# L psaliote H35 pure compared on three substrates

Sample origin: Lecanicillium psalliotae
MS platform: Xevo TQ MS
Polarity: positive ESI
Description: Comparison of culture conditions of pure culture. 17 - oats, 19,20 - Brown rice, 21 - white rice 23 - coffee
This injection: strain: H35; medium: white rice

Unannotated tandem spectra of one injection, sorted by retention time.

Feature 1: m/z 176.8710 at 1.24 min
(162.998, 7)|(160.040, 21)|(158.004, 78)|(151.027, 31)|(149.047, 27)|(141.012, 10)|(137.963, 16)|(136.061, 8)|(133.015, 28)|(132.044, 13)|(116.977, 100)|(106.992, 42)|(97.006, 24)|(96.962, 23)|(88.980, 9)|(79.001, 36)|(73.991, 9)|(72.987, 26)

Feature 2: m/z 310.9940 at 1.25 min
(296.015, 10)|(295.007, 68)|(294.067, 7)|(294.004, 7)|(276.014, 21)|(268.998, 13)|(268.983, 10)|(268.009, 8)|(267.015, 24)|(265.032, 10)|(252.955, 14)|(252.936, 8)|(251.985, 8)|(251.963, 19)|(250.982, 46)|(250.963, 100)|(206.970, 12)|(69.072, 7)

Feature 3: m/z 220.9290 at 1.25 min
(205.023, 22)|(204.947, 18)|(204.015, 19)|(182.991, 44)|(178.959, 100)|(165.058, 26)|(164.990, 27)|(164.978, 26)|(162.017, 20)|(161.965, 24)|(160.040, 19)|(146.967, 33)|(142.906, 43)|(140.960, 19)|(137.973, 16)|(134.970, 21)|(119.047, 41)|(97.970, 69)

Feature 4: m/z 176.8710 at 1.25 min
(163.002, 20)|(161.043, 22)|(160.043, 16)|(158.003, 55)|(151.031, 45)|(149.048, 18)|(141.013, 11)|(137.967, 13)|(136.040, 13)|(135.003, 13)|(132.044, 14)|(117.982, 16)|(116.977, 100)|(109.967, 28)|(106.991, 91)|(78.998, 17)|(72.988, 37)|(63.005, 19)

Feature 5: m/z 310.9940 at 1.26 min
(297.005, 12)|(296.008, 9)|(295.008, 70)|(294.019, 12)|(276.009, 24)|(270.968, 7)|(267.012, 19)|(265.045, 8)|(265.031, 8)|(252.978, 8)|(252.963, 7)|(252.944, 21)|(251.993, 14)|(251.965, 22)|(250.981, 28)|(250.962, 100)|(227.950, 8)|(206.973, 25)

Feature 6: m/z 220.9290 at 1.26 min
(206.061, 14)|(206.007, 40)|(205.023, 28)|(204.950, 16)|(183.936, 20)|(183.058, 17)|(180.966, 16)|(178.961, 100)|(164.980, 84)|(160.039, 25)|(146.969, 42)|(142.908, 23)|(141.964, 16)|(141.956, 18)|(139.960, 16)|(136.984, 30)|(136.005, 21)|(97.970, 64)

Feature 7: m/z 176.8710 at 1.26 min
(170.040, 9)|(160.038, 10)|(158.003, 46)|(153.004, 15)|(151.029, 48)|(151.021, 19)|(150.048, 13)|(137.965, 12)|(134.049, 9)|(133.015, 34)|(116.979, 100)|(113.953, 8)|(106.992, 63)|(96.959, 8)|(94.939, 25)|(93.973, 13)|(78.998, 22)|(72.986, 29)

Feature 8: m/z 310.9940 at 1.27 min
(296.999, 6)|(296.014, 7)|(295.992, 7)|(295.005, 58)|(294.029, 20)|(294.008, 15)|(276.010, 15)|(268.988, 8)|(267.009, 17)|(252.965, 9)|(252.946, 19)|(252.924, 5)|(251.962, 10)|(250.987, 28)|(250.966, 100)|(239.009, 6)|(234.921, 7)|(206.972, 9)

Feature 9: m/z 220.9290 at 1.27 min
(207.033, 63)|(206.012, 82)|(205.081, 27)|(205.021, 41)|(204.954, 53)|(204.030, 40)|(183.933, 56)|(180.968, 47)|(178.957, 88)|(164.981, 100)|(163.001, 54)|(162.018, 59)|(160.957, 30)|(160.924, 31)|(146.972, 26)|(146.961, 41)|(141.958, 36)|(97.970, 64)

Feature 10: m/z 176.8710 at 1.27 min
(161.102, 10)|(160.035, 17)|(158.057, 9)|(158.003, 27)|(151.025, 32)|(149.028, 9)|(133.048, 6)|(133.014, 25)|(119.011, 7)|(117.976, 7)|(116.977, 100)|(106.993, 80)|(100.995, 12)|(96.963, 15)|(93.976, 11)|(88.980, 7)|(72.986, 8)|(60.988, 6)

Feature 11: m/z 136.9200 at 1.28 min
(128.951, 23)|(122.143, 19)|(122.074, 16)|(122.037, 14)|(122.026, 42)|(114.966, 21)|(109.057, 10)|(108.079, 13)|(98.988, 5)|(98.967, 4)|(98.961, 10)|(96.961, 100)|(80.945, 20)|(80.938, 3)|(59.015, 11)|(55.935, 14)

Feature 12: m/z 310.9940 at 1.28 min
(297.015, 21)|(295.030, 12)|(295.012, 17)|(294.020, 24)|(294.006, 16)|(277.010, 11)|(276.007, 100)|(270.976, 11)|(268.031, 21)|(252.955, 36)|(251.965, 18)|(251.001, 11)|(250.984, 18)|(250.961, 78)|(227.184, 13)|(226.070, 10)|(222.974, 11)|(176.954, 19)

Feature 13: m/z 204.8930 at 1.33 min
(190.995, 35)|(184.975, 13)|(182.990, 21)|(166.963, 69)|(165.976, 10)|(164.981, 91)|(163.001, 100)|(147.008, 12)|(146.971, 60)|(138.966, 43)|(135.005, 31)|(120.951, 11)|(119.011, 10)|(118.973, 11)|(116.994, 23)|(116.975, 15)|(106.991, 12)|(92.895, 12)

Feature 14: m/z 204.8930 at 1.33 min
(190.997, 29)|(188.031, 22)|(168.959, 13)|(166.964, 35)|(166.951, 16)|(165.979, 14)|(164.983, 100)|(163.002, 63)|(162.992, 17)|(156.973, 16)|(147.008, 17)|(146.969, 80)|(138.964, 25)|(136.984, 22)|(135.008, 42)|(132.051, 13)|(102.977, 12)|(98.951, 14)

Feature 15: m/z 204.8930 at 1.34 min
(202.049, 18)|(190.992, 26)|(188.034, 15)|(187.028, 12)|(181.011, 15)|(166.961, 54)|(166.951, 11)|(164.979, 100)|(163.001, 53)|(156.971, 16)|(155.016, 9)|(147.006, 18)|(146.969, 44)|(138.966, 13)|(135.007, 10)|(116.996, 10)|(106.992, 15)|(102.983, 16)

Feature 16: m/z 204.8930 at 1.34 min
(190.996, 8)|(189.036, 5)|(188.030, 14)|(182.990, 11)|(169.046, 8)|(166.961, 48)|(164.981, 100)|(163.000, 42)|(160.048, 6)|(152.036, 11)|(148.952, 6)|(147.010, 6)|(146.970, 77)|(138.967, 24)|(135.008, 18)|(120.954, 9)|(116.993, 10)|(102.978, 14)

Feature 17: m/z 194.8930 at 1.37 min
(186.995, 8)|(180.973, 9)|(176.958, 16)|(158.004, 64)|(156.028, 10)|(138.962, 33)|(138.068, 12)|(116.977, 100)|(115.938, 8)|(113.966, 13)|(110.075, 17)|(106.991, 45)|(103.060, 9)|(94.867, 9)|(87.120, 19)|(74.933, 10)|(72.986, 18)|(66.925, 11)

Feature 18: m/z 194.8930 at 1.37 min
(176.958, 5)|(175.064, 9)|(158.044, 5)|(158.004, 57)|(157.006, 10)|(155.025, 7)|(138.104, 10)|(136.989, 4)|(136.981, 5)|(135.005, 7)|(128.002, 8)|(116.978, 100)|(113.966, 13)|(113.024, 8)|(111.985, 8)|(106.993, 65)|(88.073, 4)|(60.987, 11)

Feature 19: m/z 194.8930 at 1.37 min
(158.003, 72)|(157.010, 6)|(156.001, 5)|(155.030, 12)|(154.989, 6)|(140.029, 4)|(132.972, 5)|(132.963, 7)|(129.966, 9)|(125.977, 5)|(116.977, 100)|(113.970, 4)|(113.017, 5)|(106.992, 53)|(88.987, 5)|(78.997, 5)|(72.986, 20)|(72.937, 5)

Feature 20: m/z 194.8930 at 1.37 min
(178.012, 6)|(176.957, 8)|(173.040, 14)|(158.010, 38)|(155.031, 17)|(155.006, 10)|(154.987, 5)|(154.927, 5)|(153.017, 10)|(138.070, 5)|(138.060, 6)|(136.983, 22)|(133.961, 7)|(132.963, 5)|(116.978, 100)|(113.960, 9)|(106.993, 69)|(72.987, 30)

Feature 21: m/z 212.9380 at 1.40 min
(195.082, 20)|(194.956, 59)|(183.934, 16)|(177.088, 27)|(176.973, 15)|(176.018, 16)|(174.976, 21)|(174.086, 26)|(171.032, 16)|(166.957, 17)|(153.016, 25)|(152.902, 15)|(133.929, 100)|(133.063, 28)|(131.929, 69)|(129.945, 17)|(129.934, 31)|(124.890, 15)

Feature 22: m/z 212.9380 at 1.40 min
(197.075, 26)|(194.961, 85)|(194.944, 28)|(189.106, 31)|(181.061, 29)|(176.013, 43)|(175.958, 31)|(172.023, 20)|(171.022, 30)|(168.080, 39)|(158.958, 27)|(155.033, 34)|(153.047, 25)|(142.904, 47)|(131.930, 50)|(129.993, 20)|(127.068, 31)|(90.904, 100)

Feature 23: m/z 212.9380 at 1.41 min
(198.045, 24)|(198.032, 25)|(197.120, 43)|(195.953, 23)|(194.956, 100)|(187.020, 35)|(174.992, 32)|(171.110, 35)|(166.962, 47)|(156.978, 32)|(154.973, 26)|(142.903, 35)|(133.928, 51)|(131.938, 30)|(131.928, 56)|(129.013, 32)|(92.898, 22)|(90.904, 31)

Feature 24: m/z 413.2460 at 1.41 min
(396.263, 100)|(373.236, 40)|(370.687, 20)|(368.229, 51)|(355.252, 43)|(355.233, 33)|(354.230, 28)|(353.236, 74)|(353.213, 20)|(334.837, 30)|(331.947, 40)|(329.365, 28)|(321.883, 25)|(301.142, 21)|(296.074, 32)|(205.197, 21)|(184.889, 25)|(91.896, 26)

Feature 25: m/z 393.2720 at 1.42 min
(375.004, 32)|(373.258, 52)|(359.888, 27)|(349.054, 100)|(342.974, 64)|(338.930, 98)|(328.925, 31)|(314.863, 35)|(311.181, 34)|(311.159, 83)|(292.927, 95)|(289.039, 49)|(267.188, 32)|(248.888, 36)|(241.941, 29)|(220.081, 66)|(219.915, 38)|(154.973, 56)

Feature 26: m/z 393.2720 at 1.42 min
(377.131, 25)|(349.195, 43)|(342.851, 38)|(338.932, 100)|(338.918, 30)|(333.142, 18)|(314.045, 26)|(309.005, 19)|(303.197, 25)|(292.923, 39)|(290.855, 19)|(287.974, 18)|(267.008, 22)|(252.922, 19)|(243.207, 22)|(240.097, 25)|(238.996, 20)|(195.965, 30)

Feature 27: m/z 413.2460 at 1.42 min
(397.260, 96)|(396.285, 100)|(396.265, 86)|(389.104, 33)|(371.238, 39)|(355.234, 64)|(334.839, 34)|(327.210, 41)|(326.851, 72)|(325.958, 43)|(325.217, 42)|(301.135, 55)|(295.150, 30)|(285.923, 46)|(283.961, 74)|(262.218, 43)|(248.967, 31)|(209.104, 37)

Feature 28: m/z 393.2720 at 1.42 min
(378.210, 51)|(376.133, 100)|(374.248, 43)|(359.109, 64)|(351.206, 47)|(338.923, 80)|(334.833, 68)|(333.203, 51)|(332.874, 90)|(319.165, 45)|(304.874, 75)|(303.826, 41)|(292.918, 41)|(266.038, 53)|(263.195, 41)|(249.221, 92)|(237.922, 41)|(193.010, 48)

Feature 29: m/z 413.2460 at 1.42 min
(398.261, 39)|(397.240, 20)|(396.266, 36)|(396.069, 25)|(380.949, 17)|(372.226, 22)|(371.144, 15)|(355.243, 100)|(353.230, 32)|(351.213, 23)|(327.209, 18)|(324.878, 35)|(302.143, 32)|(284.921, 26)|(259.959, 18)|(189.015, 19)|(149.056, 15)|(121.096, 23)

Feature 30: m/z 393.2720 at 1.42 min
(375.176, 33)|(352.228, 34)|(351.087, 38)|(349.058, 61)|(338.931, 100)|(333.870, 99)|(330.883, 57)|(328.172, 30)|(301.921, 34)|(301.370, 26)|(292.926, 35)|(276.886, 51)|(267.848, 25)|(253.965, 23)|(251.079, 26)|(237.880, 65)|(222.954, 32)|(213.875, 74)

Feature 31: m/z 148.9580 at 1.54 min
(130.010, 100)|(121.032, 7)|(114.035, 4)|(109.967, 4)|(107.050, 5)|(103.094, 4)|(102.010, 8)|(88.981, 26)|(86.019, 13)|(78.998, 36)

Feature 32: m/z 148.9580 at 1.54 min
(131.008, 6)|(130.008, 100)|(121.030, 7)|(111.070, 8)|(102.015, 13)|(93.035, 4)|(88.984, 14)|(86.017, 29)|(79.057, 3)|(78.998, 24)|(60.988, 9)

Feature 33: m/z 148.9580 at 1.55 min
(130.087, 4)|(130.010, 100)|(121.030, 7)|(121.022, 5)|(115.992, 9)|(108.055, 7)|(105.030, 7)|(93.033, 6)|(89.980, 4)|(89.941, 7)|(88.980, 28)|(86.018, 16)|(78.997, 45)

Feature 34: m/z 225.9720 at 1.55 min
(213.061, 19)|(209.032, 32)|(192.990, 15)|(189.000, 14)|(187.017, 23)|(185.040, 17)|(185.005, 15)|(184.081, 14)|(184.023, 12)|(183.931, 100)|(178.935, 19)|(168.950, 38)|(165.926, 31)|(160.920, 19)|(151.030, 38)|(142.906, 53)|(140.952, 20)|(124.899, 43)

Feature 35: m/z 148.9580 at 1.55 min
(131.011, 9)|(130.009, 100)|(121.030, 15)|(105.034, 3)|(93.031, 5)|(88.982, 37)|(86.019, 28)|(78.998, 35)|(60.988, 3)

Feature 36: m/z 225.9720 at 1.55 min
(209.010, 13)|(206.950, 10)|(185.006, 14)|(183.931, 79)|(183.059, 10)|(168.948, 25)|(168.072, 21)|(168.020, 11)|(166.961, 19)|(165.924, 17)|(160.909, 22)|(158.011, 15)|(145.935, 12)|(142.906, 100)|(140.951, 17)|(124.894, 21)|(117.934, 11)|(101.935, 24)

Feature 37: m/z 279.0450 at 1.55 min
(213.887, 7)|(202.049, 12)|(201.048, 100)

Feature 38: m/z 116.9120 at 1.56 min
(102.013, 100)|(91.051, 35)|(60.989, 28)

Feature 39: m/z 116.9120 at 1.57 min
(102.014, 100)|(90.049, 12)|(60.990, 18)

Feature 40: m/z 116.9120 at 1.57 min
(102.013, 100)|(90.047, 25)|(60.986, 18)

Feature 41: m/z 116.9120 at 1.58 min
(102.011, 100)|(90.049, 17)|(62.008, 12)|(58.067, 15)

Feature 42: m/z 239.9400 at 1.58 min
(226.035, 15)|(222.956, 16)|(213.039, 18)|(204.949, 100)|(199.018, 33)|(198.978, 15)|(198.035, 53)|(197.044, 16)|(185.017, 18)|(184.017, 17)|(183.931, 39)|(181.903, 16)|(168.095, 19)|(155.037, 58)|(155.028, 15)|(154.983, 22)|(152.905, 20)|(142.906, 56)

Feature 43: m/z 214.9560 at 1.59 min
(201.042, 28)|(200.021, 52)|(199.141, 37)|(199.019, 100)|(197.035, 23)|(183.943, 66)|(175.964, 20)|(175.058, 25)|(175.005, 20)|(155.025, 48)|(148.996, 18)|(141.009, 22)|(133.931, 24)|(131.934, 34)|(116.978, 21)|(114.081, 20)|(114.029, 25)|(90.903, 31)

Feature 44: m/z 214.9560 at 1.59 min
(203.142, 36)|(199.020, 86)|(197.014, 32)|(183.113, 47)|(173.057, 47)|(171.986, 78)|(155.034, 66)|(155.023, 46)|(154.997, 27)|(146.106, 31)|(142.905, 87)|(141.016, 70)|(137.017, 36)|(135.118, 31)|(133.924, 69)|(131.930, 100)|(116.981, 32)|(90.903, 30)

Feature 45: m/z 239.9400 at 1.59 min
(223.910, 18)|(223.069, 20)|(204.953, 38)|(204.942, 22)|(201.030, 51)|(199.980, 21)|(199.016, 100)|(198.033, 76)|(198.010, 19)|(197.005, 26)|(183.935, 79)|(181.008, 24)|(174.998, 36)|(168.026, 40)|(160.966, 19)|(159.934, 18)|(158.904, 29)|(87.965, 25)

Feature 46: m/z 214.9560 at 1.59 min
(201.050, 19)|(200.024, 14)|(199.019, 100)|(198.969, 32)|(197.043, 29)|(196.998, 22)|(183.930, 32)|(173.949, 13)|(173.012, 17)|(159.998, 11)|(157.014, 13)|(155.026, 24)|(153.011, 25)|(141.013, 15)|(133.927, 45)|(131.929, 30)|(111.032, 12)|(102.014, 36)

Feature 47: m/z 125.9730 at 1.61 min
(115.074, 59)|(100.914, 55)|(99.028, 67)|(96.044, 58)|(80.923, 81)|(65.039, 54)|(59.080, 100)

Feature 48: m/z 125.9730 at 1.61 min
(123.055, 63)|(101.026, 29)|(100.027, 47)|(99.025, 100)|(65.042, 51)

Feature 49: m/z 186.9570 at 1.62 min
(173.000, 7)|(171.025, 100)|(149.027, 18)|(145.978, 9)|(145.106, 5)|(145.007, 6)|(143.030, 8)|(128.041, 10)|(127.035, 48)|(126.040, 8)|(118.007, 6)|(100.958, 6)|(99.033, 6)|(98.001, 10)|(95.085, 7)|(93.007, 8)|(88.982, 6)|(79.953, 7)

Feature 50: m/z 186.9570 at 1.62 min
(171.024, 100)|(170.967, 11)|(170.004, 16)|(169.006, 9)|(150.027, 8)|(149.962, 12)|(148.096, 8)|(145.999, 16)|(145.013, 12)|(131.003, 11)|(129.052, 8)|(129.037, 18)|(127.034, 13)|(114.038, 10)|(113.022, 11)|(102.993, 20)|(99.004, 18)|(60.986, 27)

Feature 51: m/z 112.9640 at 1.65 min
(107.985, 36)|(95.002, 100)|(93.078, 87)|(72.006, 39)|(57.037, 37)|(56.078, 36)

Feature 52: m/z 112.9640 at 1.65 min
(86.022, 14)|(85.010, 96)|(72.006, 100)|(70.992, 32)|(55.044, 17)

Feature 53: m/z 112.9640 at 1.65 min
(85.013, 64)|(85.007, 100)|(80.052, 26)|(80.046, 51)|(74.000, 48)

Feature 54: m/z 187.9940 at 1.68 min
(182.061, 34)|(171.027, 85)|(170.052, 71)|(161.926, 40)|(149.027, 50)|(147.117, 48)|(146.006, 100)|(144.047, 30)|(128.020, 44)|(127.032, 75)|(126.036, 69)|(111.947, 32)|(109.947, 30)|(104.001, 56)|(98.919, 87)|(92.045, 59)|(60.011, 48)|(56.084, 39)

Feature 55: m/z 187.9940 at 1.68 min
(174.144, 18)|(173.136, 23)|(172.016, 15)|(171.128, 33)|(171.022, 41)|(170.039, 18)|(170.013, 15)|(169.043, 20)|(158.010, 15)|(149.025, 89)|(146.005, 16)|(144.050, 24)|(128.980, 35)|(127.037, 31)|(126.102, 16)|(126.039, 100)|(107.953, 37)|(91.054, 18)

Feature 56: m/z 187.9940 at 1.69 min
(174.149, 26)|(172.996, 30)|(172.026, 25)|(171.026, 100)|(159.003, 34)|(152.953, 24)|(149.968, 30)|(149.022, 41)|(144.979, 33)|(131.932, 19)|(127.998, 18)|(127.032, 53)|(126.042, 46)|(126.030, 35)|(115.021, 15)|(105.970, 15)|(102.017, 15)|(80.941, 15)

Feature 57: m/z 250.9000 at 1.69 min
(215.011, 100)|(209.019, 9)|(209.004, 9)|(208.911, 9)|(207.027, 11)|(204.951, 77)|(197.004, 31)|(187.052, 11)|(178.973, 9)|(164.023, 8)|(163.962, 22)|(160.992, 10)|(160.962, 20)|(141.974, 8)|(138.073, 9)|(128.996, 9)|(106.989, 8)|(59.944, 12)

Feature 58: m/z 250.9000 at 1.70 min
(234.055, 14)|(233.982, 29)|(233.027, 13)|(222.967, 14)|(215.029, 17)|(215.012, 100)|(209.006, 12)|(205.998, 9)|(204.949, 52)|(196.991, 14)|(194.953, 16)|(194.942, 45)|(189.910, 12)|(160.961, 48)|(155.086, 9)|(153.014, 10)|(146.890, 10)|(133.927, 9)

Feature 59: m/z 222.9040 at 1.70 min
(209.014, 21)|(207.036, 37)|(204.959, 57)|(204.947, 84)|(192.979, 39)|(187.024, 30)|(187.015, 40)|(184.030, 21)|(183.931, 100)|(183.063, 30)|(166.957, 45)|(160.959, 63)|(142.906, 67)|(141.960, 77)|(139.986, 29)|(124.896, 38)|(121.064, 33)|(97.967, 41)

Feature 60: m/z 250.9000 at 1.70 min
(233.998, 8)|(222.961, 10)|(215.014, 89)|(204.952, 100)|(195.101, 10)|(194.948, 9)|(193.903, 11)|(192.978, 57)|(185.029, 7)|(183.098, 16)|(178.969, 20)|(172.918, 11)|(168.954, 9)|(163.910, 11)|(160.960, 26)|(116.967, 15)|(113.965, 7)|(98.054, 22)

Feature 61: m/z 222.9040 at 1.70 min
(207.037, 28)|(204.951, 67)|(195.112, 33)|(195.099, 19)|(191.011, 46)|(187.017, 51)|(183.941, 28)|(183.930, 100)|(183.025, 19)|(177.113, 14)|(165.053, 15)|(160.962, 62)|(160.921, 34)|(159.006, 19)|(142.907, 87)|(141.962, 38)|(139.976, 17)|(97.969, 58)

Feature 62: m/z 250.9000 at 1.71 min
(235.933, 16)|(222.963, 12)|(222.952, 15)|(216.013, 23)|(215.046, 13)|(215.012, 55)|(208.916, 14)|(204.946, 100)|(197.001, 14)|(193.905, 11)|(193.009, 12)|(192.984, 20)|(190.008, 13)|(177.010, 18)|(160.981, 24)|(160.958, 30)|(154.980, 14)|(153.007, 14)

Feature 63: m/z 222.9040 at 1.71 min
(207.035, 18)|(206.006, 27)|(204.951, 54)|(187.025, 20)|(184.960, 26)|(184.121, 15)|(183.938, 100)|(183.028, 20)|(165.055, 17)|(162.014, 28)|(160.962, 62)|(142.908, 58)|(142.898, 13)|(141.961, 29)|(124.897, 45)|(99.024, 24)|(97.968, 76)|(95.967, 45)

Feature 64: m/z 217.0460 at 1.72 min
(201.041, 46)|(197.940, 44)|(183.930, 100)|(183.019, 38)|(179.785, 82)|(178.967, 63)|(175.156, 39)|(173.041, 37)|(171.025, 31)|(165.843, 31)|(141.090, 30)|(141.012, 69)|(128.042, 38)|(118.903, 76)|(107.076, 35)|(105.068, 33)|(82.050, 55)|(60.054, 34)

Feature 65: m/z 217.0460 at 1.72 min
(202.057, 38)|(201.044, 42)|(199.013, 68)|(198.042, 40)|(183.933, 86)|(181.987, 49)|(181.098, 40)|(177.015, 57)|(160.918, 44)|(160.006, 40)|(155.031, 55)|(142.906, 72)|(142.062, 68)|(141.014, 48)|(133.929, 59)|(131.026, 100)|(123.015, 41)|(78.998, 48)

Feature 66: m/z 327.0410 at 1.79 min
(292.964, 51)|(289.809, 56)|(271.146, 70)|(256.877, 34)|(254.922, 40)|(246.862, 100)|(240.215, 33)|(239.819, 50)|(233.033, 86)|(202.873, 55)|(177.009, 42)|(172.868, 59)|(172.857, 38)|(153.067, 77)|(145.820, 62)|(138.092, 42)|(119.092, 55)|(91.127, 33)

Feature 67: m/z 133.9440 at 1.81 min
(96.963, 100)|(61.009, 38)|(53.938, 14)

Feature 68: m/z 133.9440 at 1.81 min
(118.029, 23)|(116.030, 32)|(109.009, 14)|(107.052, 14)|(96.961, 100)|(94.968, 22)|(79.060, 21)|(61.013, 14)

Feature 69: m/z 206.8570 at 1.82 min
(204.142, 28)|(196.844, 26)|(192.067, 22)|(175.995, 17)|(168.993, 27)|(167.033, 25)|(166.991, 22)|(166.961, 100)|(164.982, 66)|(159.841, 16)|(159.080, 17)|(148.950, 30)|(148.081, 16)|(138.967, 69)|(129.109, 20)|(123.845, 19)|(65.046, 41)|(55.079, 29)

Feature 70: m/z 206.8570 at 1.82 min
(190.996, 23)|(169.040, 23)|(169.016, 17)|(169.002, 21)|(168.065, 19)|(167.006, 16)|(166.960, 100)|(165.984, 18)|(164.975, 39)|(147.001, 34)|(146.974, 42)|(138.968, 29)|(138.954, 30)|(135.009, 16)|(120.988, 14)|(119.088, 17)|(101.018, 17)|(88.027, 37)

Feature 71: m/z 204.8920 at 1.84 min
(190.997, 22)|(189.087, 15)|(179.066, 21)|(166.957, 100)|(164.989, 27)|(164.977, 65)|(163.995, 17)|(162.999, 32)|(148.946, 16)|(146.972, 30)|(145.010, 20)|(144.057, 15)|(140.951, 27)|(138.965, 87)|(120.953, 26)|(117.018, 21)|(116.979, 19)|(96.966, 16)

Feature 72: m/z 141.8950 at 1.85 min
(126.036, 26)|(120.019, 3)|(113.030, 12)|(104.001, 4)|(102.013, 100)|(99.963, 3)|(85.009, 5)|(60.986, 26)

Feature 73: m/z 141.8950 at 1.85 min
(127.059, 5)|(126.036, 42)|(124.919, 4)|(113.027, 26)|(112.025, 7)|(102.013, 100)|(100.959, 12)|(60.988, 20)

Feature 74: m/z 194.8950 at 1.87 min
(193.185, 13)|(161.980, 39)|(158.002, 95)|(157.009, 12)|(155.026, 22)|(153.093, 12)|(152.990, 13)|(138.069, 16)|(128.168, 15)|(116.975, 100)|(113.971, 20)|(106.992, 53)|(87.880, 13)|(69.028, 13)|(53.947, 12)
